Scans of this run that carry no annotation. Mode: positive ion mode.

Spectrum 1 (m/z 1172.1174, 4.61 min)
<MZ>107.966 210.249 247.131 249.150 250.172 251.123 252.133 257.117 485.315 550.151 584.740 654.675 670.233 678.638 708.711 710.906 711.755 753.089 792.273 830.743 831.053 881.852 918.699 943.973 944.009 944.068 952.794 958.306</MZ>
<abundance>0.20 0.32 0.19 0.28 0.34 1.00 0.36 0.22 0.24 0.30 0.19 0.20 0.18 0.18 0.16 0.17 0.28 0.19 0.18 0.23 0.19 0.19 0.21 0.57 0.31 0.17 0.27 0.30</abundance>

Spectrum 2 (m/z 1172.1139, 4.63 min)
<MZ>63.092 182.054 190.096 237.839 248.296 250.174 250.957 251.123 252.123 253.131 283.220 299.120 305.944 570.741 594.929 614.882 734.109 771.863 800.221 845.737 854.378 855.251 907.871 943.976 945.007 952.161 991.347 1038.124</MZ>
<abundance>0.11 0.08 0.06 0.09 0.06 0.18 0.10 1.00 0.33 0.07 0.06 0.10 0.09 0.08 0.07 0.06 0.07 0.07 0.08 0.07 0.10 0.12 0.07 0.22 0.08 0.09 0.06 0.06</abundance>

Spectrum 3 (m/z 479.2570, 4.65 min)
<MZ>62.003 100.999 127.108 130.927 173.066 179.168 189.824 200.230 210.126 223.938 230.121 230.200 250.068 250.178 251.121 251.172 251.957 252.122 265.703 266.150 267.094 271.992 296.942 312.894 314.191 359.247 371.136 441.219</MZ>
<abundance>0.06 0.05 0.06 0.07 0.06 0.04 0.06 0.04 0.11 0.05 0.06 0.05 0.05 1.00 0.10 0.11 0.04 0.05 0.06 0.08 0.07 0.04 0.06 0.05 0.05 0.05 0.06 0.04</abundance>

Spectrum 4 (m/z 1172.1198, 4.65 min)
<MZ>59.894 248.130 250.175 251.083 251.123 251.168 252.130 511.094 542.192 580.713 650.881 680.771 685.432 689.607 694.104 698.953 748.911 750.044 760.997 761.876 763.926 782.205 820.221 832.155 884.349 913.031 941.333 943.971</MZ>
<abundance>0.10 0.08 0.18 0.08 1.00 0.10 0.19 0.06 0.06 0.09 0.06 0.07 0.07 0.08 0.07 0.06 0.09 0.10 0.06 0.07 0.08 0.09 0.08 0.07 0.08 0.06 0.08 0.12</abundance>

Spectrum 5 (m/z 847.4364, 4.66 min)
<MZ>95.083 98.892 133.104 158.150 159.082 163.114 250.175 299.307 403.025 416.145 424.207 446.957 449.181 566.314 574.285 593.207 652.294 657.305 685.437 707.847 755.396 772.367 782.862 808.019 815.423 816.429 818.400 847.444</MZ>
<abundance>0.30 0.27 0.35 0.37 0.33 0.27 0.30 0.27 0.33 0.27 0.39 0.27 0.27 0.37 0.39 0.32 0.27 0.27 0.27 0.27 0.88 0.27 0.32 0.58 1.00 0.57 0.30 0.45</abundance>

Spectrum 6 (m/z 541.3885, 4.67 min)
<MZ>81.111 133.053 149.019 162.977 212.106 224.134 233.041 251.758 267.116 280.117 292.030 312.148 315.112 316.092 339.945 342.957 344.016 358.037 361.215 368.453 369.918 391.029 395.483 433.952 442.474 451.471 477.228 531.351</MZ>
<abundance>0.62 0.53 0.47 0.48 0.54 0.39 0.44 0.68 0.42 0.56 0.50 0.51 0.64 0.58 0.71 0.41 0.48 0.42 0.43 1.00 0.56 0.41 0.53 0.49 0.41 0.47 0.44 0.42</abundance>

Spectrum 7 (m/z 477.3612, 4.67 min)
<MZ>54.973 101.007 109.101 138.091 178.082 183.119 188.057 197.043 224.084 248.130 249.147 250.131 250.177 251.114 251.182 251.228 252.175 266.157 268.188 274.892 285.177 296.928 313.207 322.201 324.229 341.234 387.205 475.265</MZ>
<abundance>0.11 0.10 0.09 0.07 0.09 0.09 0.14 0.14 0.07 0.11 0.09 0.14 1.00 0.12 0.17 0.09 0.09 0.07 0.07 0.16 0.10 0.09 0.10 0.09 0.09 0.10 0.10 0.10</abundance>

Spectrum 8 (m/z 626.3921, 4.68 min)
<MZ>203.099 213.038 225.175 226.833 229.078 248.930 249.166 250.037 250.177 251.189 327.834 343.186 347.172 358.870 370.232 402.259 414.770 438.222 447.824 456.037 466.123 483.305 489.085 502.825 518.160 526.891 528.254 563.385</MZ>
<abundance>0.34 0.21 0.19 0.25 0.16 0.16 0.32 0.14 1.00 0.26 0.27 0.16 0.17 0.15 0.15 0.20 0.13 0.19 0.14 0.16 0.24 0.13 0.20 0.17 0.23 0.14 0.23 0.18</abundance>

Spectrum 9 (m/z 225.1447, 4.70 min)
<MZ>95.085 105.069 119.961 120.881 121.097 123.078 134.111 140.051 140.898 149.094 155.106 156.077 162.063 166.125 166.960 168.081 170.094 171.105 177.117 178.090 181.941 182.081 184.113 195.101 198.129 209.114 210.122 225.147</MZ>
<abundance>0.27 0.24 0.23 0.21 0.20 0.27 0.20 0.20 0.22 0.20 0.21 0.40 0.22 0.21 0.24 0.24 0.38 0.74 0.25 0.27 0.30 0.22 0.26 0.44 0.24 0.22 0.61 1.00</abundance>

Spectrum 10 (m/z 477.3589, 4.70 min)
<MZ>48.977 129.988 136.080 189.046 189.978 216.061 218.102 222.184 233.008 235.980 244.136 246.153 247.130 249.106 250.177 251.129 251.178 252.197 253.172 265.924 282.885 301.905 365.970 371.217 375.860 430.296 475.287 475.321</MZ>
<abundance>0.09 0.13 0.12 0.10 0.14 0.08 0.11 0.14 0.12 0.10 0.13 0.12 0.09 0.09 1.00 0.13 0.30 0.10 0.09 0.13 0.11 0.13 0.12 0.09 0.10 0.08 0.17 0.10</abundance>

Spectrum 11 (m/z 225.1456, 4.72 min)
<MZ>95.087 105.074 109.063 113.061 115.034 115.055 121.063 123.077 123.112 132.964 137.134 140.044 147.117 149.054 149.102 150.097 156.073 158.989 159.087 171.107 177.086 178.092 181.083 184.110 195.099 210.121 211.127 225.146</MZ>
<abundance>0.09 0.09 0.10 0.09 0.11 0.11 0.10 0.10 0.10 0.11 0.11 0.09 0.12 0.11 0.10 0.11 0.14 0.11 0.10 0.25 0.39 0.09 0.09 0.10 0.38 0.29 0.09 1.00</abundance>

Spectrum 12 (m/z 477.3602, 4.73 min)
<MZ>102.052 102.088 110.094 115.053 122.975 134.094 142.025 162.127 218.091 225.151 234.149 234.990 243.760 250.177 251.140 251.182 252.178 254.094 262.149 276.978 298.017 343.012 345.198 372.841 395.133 408.172 410.827 475.319</MZ>
<abundance>0.19 0.12 0.12 0.13 0.13 0.15 0.12 0.10 0.11 0.20 0.33 0.13 0.11 1.00 0.14 0.11 0.16 0.22 0.12 0.09 0.18 0.18 0.10 0.21 0.09 0.16 0.11 0.15</abundance>

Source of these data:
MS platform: maXis
Preparation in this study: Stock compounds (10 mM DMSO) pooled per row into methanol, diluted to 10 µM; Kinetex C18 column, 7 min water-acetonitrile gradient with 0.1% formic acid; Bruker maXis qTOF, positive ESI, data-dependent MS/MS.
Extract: methanol
Dose: 10 µM
Run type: standard
Project: NIH Pharmacologically Active Library
Accession: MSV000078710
